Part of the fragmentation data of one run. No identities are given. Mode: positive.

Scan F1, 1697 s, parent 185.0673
100.9593 = 100
109.9624 = 79
110.9618 = 21
125.9376 = 36
125.9679 = 15
128.0581 = 50
128.9653 = 23
129.9684 = 46
133.0266 = 13
142.9385 = 53
142.9982 = 56
148.8594 = 9
164.9325 = 26
172.1791 = 19

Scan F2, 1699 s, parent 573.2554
156.9762 = 1
271.1153 = 2
289.1184 = 2
310.2587 = 1
343.1368 = 27
344.1360 = 8
345.1303 = 1
346.9014 = 2
476.7769 = 1
485.1967 = 1
501.2287 = 13
502.2445 = 4
573.2543 = 100

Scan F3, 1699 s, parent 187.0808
100.9570 = 100
101.0784 = 5
101.9584 = 7
102.9456 = 11
107.0370 = 13
108.9632 = 7
109.0776 = 24
117.8649 = 4
122.9534 = 14
126.9351 = 4
128.9534 = 24
134.9586 = 32
144.9317 = 26
157.8875 = 18

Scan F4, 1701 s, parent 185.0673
100.9468 = 100
102.0096 = 23
102.9561 = 49
103.0919 = 50
122.9523 = 49
126.9454 = 9
130.1675 = 14
132.9683 = 59
134.9059 = 46
138.0522 = 7
138.0755 = 6
140.9419 = 58
141.0660 = 11
142.9370 = 23

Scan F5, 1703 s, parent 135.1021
101.0162 = 53
104.9477 = 34
114.9438 = 100
122.1557 = 34

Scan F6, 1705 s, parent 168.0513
100.9607 = 48
102.9635 = 70
104.9361 = 100
105.1373 = 11
108.9752 = 10
124.9496 = 19

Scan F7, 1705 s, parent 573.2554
129.0987 = 2
253.1064 = 4
271.1180 = 6
343.1361 = 34
344.1455 = 6
402.3218 = 2
424.4129 = 2
441.8174 = 2
454.2878 = 2
485.2024 = 2
486.2065 = 2
501.2342 = 16
502.2378 = 3
573.2542 = 100

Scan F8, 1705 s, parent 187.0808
100.9557 = 53
102.9479 = 54
103.9536 = 77
105.9607 = 8
108.9581 = 13
109.9398 = 18
124.9532 = 24
134.0982 = 100
142.0528 = 48
142.9361 = 30

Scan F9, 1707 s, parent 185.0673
100.9539 = 100
104.9198 = 51
104.9658 = 18
109.9587 = 23
120.9657 = 13
127.0230 = 28
131.9735 = 7
139.1146 = 8
141.9794 = 19
143.8933 = 6
144.9334 = 32
147.9444 = 27
156.0773 = 28

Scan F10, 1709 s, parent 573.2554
190.0461 = 2
253.0955 = 2
271.1223 = 6
272.1203 = 2
325.8576 = 2
343.1393 = 27
344.1372 = 8
391.3645 = 2
456.8082 = 2
457.1934 = 2
485.1934 = 1
501.2330 = 10
502.2335 = 7
573.2542 = 100

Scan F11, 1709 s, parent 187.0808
100.9564 = 100
102.9542 = 8
106.0025 = 13
110.9140 = 13
115.0519 = 13
118.0658 = 40
122.9660 = 16
130.9570 = 14
131.9541 = 9
153.9337 = 7
173.9621 = 4

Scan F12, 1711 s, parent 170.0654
100.9315 = 39
102.9551 = 100
110.0294 = 6
127.0520 = 42
152.1029 = 6
161.0064 = 49
165.8037 = 6

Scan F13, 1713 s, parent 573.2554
254.1325 = 2
271.1137 = 3
325.1156 = 2
343.1368 = 29
344.1368 = 3
345.1465 = 2
391.8417 = 2
429.2177 = 2
456.8145 = 2
485.2027 = 2
495.2977 = 2
501.2338 = 12
502.2322 = 4
573.2535 = 100

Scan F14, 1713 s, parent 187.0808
100.9536 = 100
101.0216 = 14
101.9706 = 51
102.9601 = 71
103.0545 = 40
103.9553 = 21
105.0319 = 16
117.0572 = 22
128.8904 = 8
130.9501 = 34
142.9371 = 11
144.0999 = 12
164.9338 = 7
174.8748 = 20

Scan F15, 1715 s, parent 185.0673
100.9560 = 100
101.0173 = 13
101.0799 = 4
102.9283 = 5
103.9608 = 8
111.9952 = 29
117.0584 = 5
117.8754 = 4
121.9489 = 40
138.9578 = 8
140.9267 = 11
142.0088 = 4
164.8189 = 5
167.0277 = 8

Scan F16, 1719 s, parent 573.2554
135.0396 = 1
253.1093 = 3
271.1156 = 7
325.1208 = 2
343.1384 = 29
344.1487 = 6
413.1814 = 2
414.8080 = 2
459.2862 = 2
464.2984 = 3
485.2030 = 3
501.2325 = 10
502.2368 = 4
573.2549 = 100

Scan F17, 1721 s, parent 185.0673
100.9592 = 100
102.9555 = 39
103.0550 = 43
104.9745 = 7
120.9550 = 36
121.9489 = 10
122.9343 = 53
123.9330 = 54
124.9297 = 20
128.9599 = 39
131.9147 = 8
140.9430 = 10
146.9213 = 46
154.8828 = 17

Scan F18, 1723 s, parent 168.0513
101.9524 = 58
102.9605 = 26
106.9054 = 17
106.9716 = 100
109.9632 = 55
115.9192 = 64
128.9660 = 47
129.9613 = 28
130.9570 = 63
131.0108 = 15
152.1038 = 18

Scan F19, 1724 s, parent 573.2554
271.1220 = 5
325.1239 = 6
329.8879 = 2
343.1389 = 33
344.1381 = 5
353.7680 = 2
413.1844 = 2
434.8022 = 2
472.9022 = 1
485.2007 = 3
501.2367 = 15
502.2314 = 6
520.8264 = 1
573.2531 = 100

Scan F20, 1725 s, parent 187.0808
100.9554 = 100
101.0167 = 27
102.9404 = 25
116.9778 = 27
124.9572 = 24
128.9623 = 37
131.9102 = 18
131.9524 = 18
140.9587 = 20
160.1144 = 18
164.9283 = 29
165.9318 = 27
171.9393 = 39
174.8792 = 33

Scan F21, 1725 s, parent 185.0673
100.9578 = 100
100.9940 = 9
101.9539 = 33
102.9348 = 10
104.9565 = 46
110.9449 = 32
111.9400 = 32
118.9630 = 14
124.9556 = 75
126.9354 = 33
127.0278 = 13
128.9467 = 30
132.9195 = 77
142.9285 = 17

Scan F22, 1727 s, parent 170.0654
102.9505 = 53
106.0002 = 100
107.0531 = 49
158.9404 = 55
159.8810 = 7

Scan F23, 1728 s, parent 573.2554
230.9455 = 1
253.1027 = 2
271.1147 = 6
343.1378 = 31
344.1436 = 5
388.7895 = 2
432.8594 = 2
438.8138 = 2
456.8167 = 2
485.2076 = 3
501.2297 = 12
502.2367 = 3
529.2176 = 1
573.2548 = 100

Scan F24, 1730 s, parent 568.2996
100.0479 = 100
101.0497 = 11
184.9567 = 7
334.1081 = 7
348.3445 = 7
365.8878 = 9
381.2871 = 7
382.9129 = 8
387.8210 = 10
388.8404 = 6
403.8586 = 7
404.8784 = 7
409.8137 = 12
473.4449 = 6

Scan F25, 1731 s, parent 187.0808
100.0554 = 48
100.9613 = 100
107.0030 = 18
108.9572 = 16
116.0534 = 6
116.9716 = 26
122.9620 = 5
128.9270 = 9
128.9556 = 20
134.9142 = 12
143.0688 = 5
157.1225 = 7
158.8829 = 21
164.9205 = 15

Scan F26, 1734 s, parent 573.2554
253.1058 = 2
271.1141 = 6
289.1290 = 2
311.3486 = 1
343.1345 = 34
344.1438 = 8
358.3886 = 1
392.1682 = 2
451.0802 = 2
485.2012 = 4
501.2332 = 9
502.2433 = 4
571.7002 = 1
573.2540 = 100

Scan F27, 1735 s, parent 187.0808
100.9583 = 100
101.0145 = 26
103.9562 = 29
105.9319 = 11
106.9549 = 7
122.9584 = 14
129.9601 = 12
140.9293 = 31
142.9277 = 6
145.8783 = 8
160.9186 = 10
161.0484 = 5
180.8989 = 21

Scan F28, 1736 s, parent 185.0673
100.9562 = 76
101.9525 = 40
102.9325 = 18
103.0004 = 36
103.9538 = 100
115.0547 = 22
121.1501 = 5
126.9639 = 7
142.9325 = 31
142.9771 = 24
144.9200 = 7
165.9272 = 10
167.9240 = 14
177.1519 = 8

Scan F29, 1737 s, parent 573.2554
253.1023 = 5
271.1205 = 7
325.1192 = 2
343.1371 = 36
344.1448 = 5
368.8801 = 2
380.8355 = 2
381.0974 = 2
399.8141 = 4
438.7964 = 2
450.3267 = 2
501.2351 = 15
502.2263 = 3
573.2545 = 100

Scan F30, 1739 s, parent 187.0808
100.9568 = 100
104.9733 = 24
105.9481 = 25
106.9647 = 10
110.9333 = 11
111.8926 = 4
113.0449 = 18
120.9669 = 16
124.9553 = 9
131.9121 = 24
157.0323 = 8
160.9176 = 11
162.9294 = 9
172.1370 = 6

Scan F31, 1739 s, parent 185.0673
100.1070 = 11
100.9616 = 90
101.1285 = 19
101.9541 = 100
104.8900 = 50
106.9706 = 42
120.9570 = 22
122.9588 = 61
125.9672 = 13
128.9613 = 94
139.9572 = 14
142.9367 = 48

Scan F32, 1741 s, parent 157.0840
100.9303 = 100
100.9675 = 50
102.9563 = 81
115.0531 = 19
120.9531 = 35
122.9345 = 26
136.1102 = 25
141.0978 = 8
154.9330 = 8

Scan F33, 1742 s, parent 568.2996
100.0491 = 100
101.0482 = 26
143.0736 = 22
270.9402 = 29
315.8563 = 13
346.8785 = 19
351.8586 = 13
374.8269 = 19
388.8244 = 20
389.8623 = 23
401.8046 = 30
406.8316 = 19
432.7976 = 15
464.8179 = 16

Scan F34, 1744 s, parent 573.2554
129.0351 = 3
205.0744 = 2
253.0987 = 4
271.1147 = 6
339.9374 = 2
343.1370 = 21
344.1422 = 5
416.3319 = 2
458.3081 = 2
485.1964 = 2
501.2303 = 12
502.2285 = 5
503.2332 = 2
573.2551 = 100

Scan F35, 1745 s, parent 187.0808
100.9592 = 100
102.0892 = 43
103.9065 = 9
103.9578 = 61
130.8869 = 9
155.8391 = 10
159.8403 = 13
167.9812 = 33
178.9339 = 33
180.9073 = 31

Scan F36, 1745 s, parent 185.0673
100.9553 = 100
103.9580 = 10
104.9529 = 51
106.9688 = 21
120.9573 = 8
124.9545 = 18
124.9860 = 7
128.1382 = 15
128.9580 = 7
132.9126 = 4
156.0808 = 12
173.1118 = 12
174.8806 = 16
182.0386 = 4

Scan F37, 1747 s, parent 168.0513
100.9708 = 18
100.9971 = 12
104.0815 = 10
104.9710 = 56
115.9765 = 24
130.9543 = 100
131.0954 = 9
145.1458 = 13
152.0036 = 10

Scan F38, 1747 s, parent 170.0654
100.9597 = 9
102.9549 = 100
115.9615 = 14
130.9553 = 63
131.0434 = 37
131.8889 = 8
137.0490 = 28
140.9309 = 13

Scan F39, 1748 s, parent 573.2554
271.1150 = 3
325.1279 = 3
343.1371 = 32
344.1487 = 6
377.8469 = 3
379.8179 = 3
396.8298 = 3
398.9072 = 2
423.8286 = 3
477.7729 = 2
485.2052 = 3
501.2307 = 9
502.2273 = 3
573.2516 = 100

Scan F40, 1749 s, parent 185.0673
100.9560 = 100
103.9555 = 6
117.0770 = 4
118.0365 = 11
124.9802 = 10
126.1691 = 8
126.9280 = 27
130.9548 = 9
132.9659 = 12
142.9781 = 5
143.9448 = 6
145.0246 = 15
150.9972 = 8
163.9239 = 19

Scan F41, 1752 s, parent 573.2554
227.0924 = 2
271.1114 = 2
343.1360 = 25
344.1429 = 5
388.3406 = 2
401.7995 = 2
436.8098 = 4
456.8046 = 2
485.2157 = 2
486.2094 = 2
501.2312 = 17
502.2321 = 3
503.2310 = 2
573.2529 = 100

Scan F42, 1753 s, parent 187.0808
100.9592 = 100
101.0273 = 29
102.9532 = 8
104.9362 = 20
108.9249 = 10
112.9668 = 18
115.1255 = 9
119.0652 = 7
132.0815 = 37
132.9648 = 15
143.9370 = 11
145.8918 = 8
148.1902 = 7
160.9522 = 17

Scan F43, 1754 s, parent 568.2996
100.0475 = 100
101.0516 = 15
113.0571 = 8
115.0577 = 8
158.0321 = 8
271.9344 = 7
333.9183 = 8
366.8641 = 7
376.8517 = 8
408.3125 = 10
413.3374 = 9
422.8118 = 8
426.8477 = 9
491.8000 = 7

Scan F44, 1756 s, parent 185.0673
100.9607 = 100
101.0825 = 5
102.8913 = 10
102.9535 = 23
104.9032 = 12
110.9558 = 5
112.0138 = 10
118.0662 = 21
118.9171 = 6
142.9290 = 6
143.9759 = 12
145.0510 = 8
145.0803 = 4

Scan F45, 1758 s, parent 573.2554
151.0381 = 2
271.1200 = 3
325.1288 = 2
343.1380 = 33
344.1346 = 4
356.2946 = 2
419.3122 = 2
419.8752 = 1
485.1942 = 2
501.2343 = 13
502.2354 = 6
573.2534 = 100

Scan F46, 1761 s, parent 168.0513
102.9885 = 10
124.9519 = 61
132.9634 = 27
141.8190 = 10
157.1495 = 10
160.1634 = 10
160.9228 = 100

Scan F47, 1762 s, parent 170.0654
100.9520 = 17
102.9528 = 75
108.0285 = 49
108.0745 = 7
115.0471 = 26
116.9414 = 100
123.9349 = 64
127.8652 = 6
128.0605 = 8
128.9042 = 17
129.9618 = 25
132.8524 = 6
138.9544 = 12
161.1714 = 8

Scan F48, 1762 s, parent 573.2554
237.1120 = 2
271.1168 = 6
325.1245 = 3
343.1406 = 37
344.1406 = 6
345.1508 = 2
383.8123 = 2
392.8512 = 2
420.7391 = 2
449.2961 = 2
485.1991 = 4
501.2300 = 22
502.2265 = 8
573.2533 = 100

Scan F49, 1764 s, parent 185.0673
100.9585 = 100
101.9624 = 28
102.9424 = 39
103.9405 = 8
104.9830 = 12
106.0624 = 22
109.0639 = 26
113.0201 = 14
124.0007 = 18
135.0350 = 13
140.9308 = 7
142.9222 = 14
144.9307 = 7
160.9412 = 12

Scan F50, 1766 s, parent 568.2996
100.0471 = 100
101.0508 = 9
243.0546 = 7
257.9561 = 10
288.9145 = 8
376.8850 = 8
396.8038 = 9
408.8337 = 8
419.3016 = 11
443.8225 = 9
446.8033 = 7
452.8066 = 8
488.7515 = 11
508.1464 = 8

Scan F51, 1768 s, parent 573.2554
262.9310 = 1
271.1176 = 4
286.9133 = 1
325.1306 = 3
343.1365 = 25
344.1421 = 4
374.7921 = 1
399.3267 = 1
423.8070 = 2
459.7714 = 1
485.2000 = 2
501.2343 = 14
502.2327 = 2
573.2542 = 100

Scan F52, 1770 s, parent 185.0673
100.0871 = 14
100.9573 = 100
101.9541 = 10
102.9270 = 91
110.9483 = 50
122.9458 = 60
126.9380 = 68
127.0229 = 14
134.9123 = 9
157.0168 = 7
158.9940 = 8
162.9440 = 18
166.9463 = 22
173.8946 = 25

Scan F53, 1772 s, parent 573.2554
136.0551 = 4
271.1151 = 4
343.1376 = 37
344.1351 = 6
345.1461 = 3
400.7788 = 2
409.8166 = 2
413.1760 = 2
438.8511 = 2
457.1980 = 2
501.2348 = 18
502.2343 = 3
573.2549 = 100

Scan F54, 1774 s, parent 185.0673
100.9564 = 100
101.0764 = 5
101.9569 = 24
102.9425 = 20
110.9706 = 9
112.9688 = 13
118.0204 = 12
123.0805 = 16
125.9606 = 30
127.9336 = 22
128.9611 = 19
139.9451 = 6

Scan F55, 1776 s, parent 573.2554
271.1167 = 3
304.8432 = 2
325.1301 = 2
343.1382 = 28
344.1421 = 3
371.3286 = 2
436.8064 = 1
442.8168 = 2
485.1983 = 2
486.1893 = 2
501.2318 = 11
502.2302 = 2
503.2258 = 1
573.2553 = 100

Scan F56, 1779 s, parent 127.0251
101.3049 = 12
102.9567 = 100
103.3926 = 9
105.7604 = 10
106.4779 = 9
122.9429 = 14

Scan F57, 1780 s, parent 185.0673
100.9615 = 100
101.0171 = 8
101.9678 = 18
104.0036 = 24
114.9679 = 21
120.0342 = 32
121.0816 = 34
123.9292 = 23
126.9366 = 19
128.1456 = 20
133.9595 = 19
138.9482 = 13
156.0907 = 7
157.9012 = 18

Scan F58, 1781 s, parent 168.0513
100.9528 = 48
102.9584 = 39
103.0088 = 11
112.9636 = 27
118.8582 = 10
125.1072 = 11
132.9541 = 76
153.0970 = 100
162.9183 = 33

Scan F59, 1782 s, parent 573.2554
107.0863 = 2
253.1089 = 3
271.1127 = 6
343.1353 = 28
344.1366 = 4
345.1419 = 2
354.9016 = 2
355.3571 = 2
371.3046 = 2
485.2019 = 2
501.2369 = 12
502.2352 = 4
503.2281 = 2
573.2514 = 100

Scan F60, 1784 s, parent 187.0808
100.9572 = 100
102.0953 = 28
102.9502 = 65
103.9564 = 44
105.9573 = 19
106.9592 = 36
108.9593 = 43
115.0592 = 81
124.9583 = 17
124.9810 = 11
128.9588 = 54
130.9578 = 81
131.0470 = 59
184.0537 = 8

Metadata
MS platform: 6530 QTOF/MS
Run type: blank
Project: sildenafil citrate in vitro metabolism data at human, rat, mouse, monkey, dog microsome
